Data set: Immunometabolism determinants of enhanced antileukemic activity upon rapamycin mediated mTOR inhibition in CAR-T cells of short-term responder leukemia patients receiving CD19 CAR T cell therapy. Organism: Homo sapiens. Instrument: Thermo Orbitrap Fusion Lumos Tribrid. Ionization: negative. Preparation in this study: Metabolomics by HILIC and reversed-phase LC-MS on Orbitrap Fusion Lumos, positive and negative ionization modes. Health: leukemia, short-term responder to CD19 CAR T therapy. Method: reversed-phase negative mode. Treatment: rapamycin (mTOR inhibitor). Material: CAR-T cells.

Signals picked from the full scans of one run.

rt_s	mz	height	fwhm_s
48	208.9344	8.0e4	12
48	251.8222	9.2e4	33
48	248.9188	6.8e4	42
49	102.9336	9.0e4	9
49	392.8463	7.4e4	29
49	217.8655	3.8e5	37
49	205.8397	2.4e5	24
49	207.8368	2.2e5	25
49	127.8703	1.0e5	35
49	157.8631	8.9e4	35
49	209.8337	7.5e4	25
49	379.8206	6.6e4	38
50	224.8614	1.1e5	39
51	172.9372	9.9e4	52
51	134.8947	2.6e5	29
51	275.8796	9.3e4	43
51	114.9517	7.3e4	53
53	199.9363	8.3e4	53
54	423.8369	1.4e5	5
54	375.8312	1.3e5	5
54	421.8391	1.1e5	7
54	470.8109	6.7e4	5
54	464.8387	6.6e4	5
54	321.9116	6.6e4	5
54	466.8339	4.8e5	5
54	184.9034	9.7e4	5
54	246.9596	9.4e4	5
54	420.8894	7.2e4	4
54	116.9335	6.5e4	6
55	230.9090	5.1e5	5
55	304.9090	3.3e5	6
55	389.8865	3.1e5	4
55	288.9365	2.4e5	5
55	148.9497	2.3e5	5
55	353.8834	1.4e5	5
55	229.8743	1.4e5	42
55	308.9053	1.4e5	5
55	347.8365	1.3e5	5
55	312.9168	1.1e5	8
55	265.8772	9.5e4	5
55	273.9107	9.4e4	5
55	246.8864	8.3e4	16
55	136.8917	8.1e4	26
55	102.9887	7.8e4	6
55	583.7615	7.4e4	5
55	482.8117	7.2e4	33
55	349.9065	7.1e4	5
55	262.9299	7.0e4	4
55	405.8642	6.8e4	4
56	100.9336	7.2e5	32
56	534.8213	1.5e5	5
56	457.8742	1.4e5	4
56	101.9338	8.7e4	31
56	345.8909	7.4e4	5
56	491.8239	7.0e4	6
56	343.8935	5.4e5	5
56	132.9235	4.9e5	32
56	329.8385	3.1e5	33
56	298.8965	1.6e5	2
56	602.8090	1.4e5	2
56	340.9464	1.3e5	4
56	252.8908	1.1e5	3
56	256.8463	1.0e5	3
56	525.8610	9.9e4	2
56	410.8125	7.8e4	37
56	356.9240	7.5e4	2
56	374.8962	7.4e4	4
56	146.9612	6.8e4	8
56	216.9372	6.7e4	3
57	488.8285	4.3e5	3
57	303.9135	4.1e5	5
57	556.8157	3.7e5	3
57	411.8812	3.7e5	3
57	479.8683	2.6e5	3
57	242.9435	2.6e5	3
57	408.9341	2.5e5	3
57	397.8259	2.3e5	2
57	258.9157	2.1e5	4
57	514.7533	1.4e5	2
57	260.9162	1.2e5	3
57	485.8814	1.2e5	3
57	132.8678	1.1e5	2
57	275.9188	9.7e4	3
57	299.9193	8.2e4	3
58	200.9653	6.0e5	5
58	184.9160	4.9e5	4
58	326.9035	3.5e5	5
58	624.8039	3.5e5	3
58	378.9178	3.1e5	4
58	328.9039	2.8e5	3
58	151.0708	2.6e5	57
58	334.9115	2.2e5	3
58	398.8868	1.9e5	4
58	402.8989	1.9e5	3
58	310.9311	1.7e5	3
58	252.9034	1.4e5	3
58	369.9055	1.4e5	3
58	343.9060	1.1e5	3
58	164.9570	9.1e4	3
58	410.8607	7.3e5	4
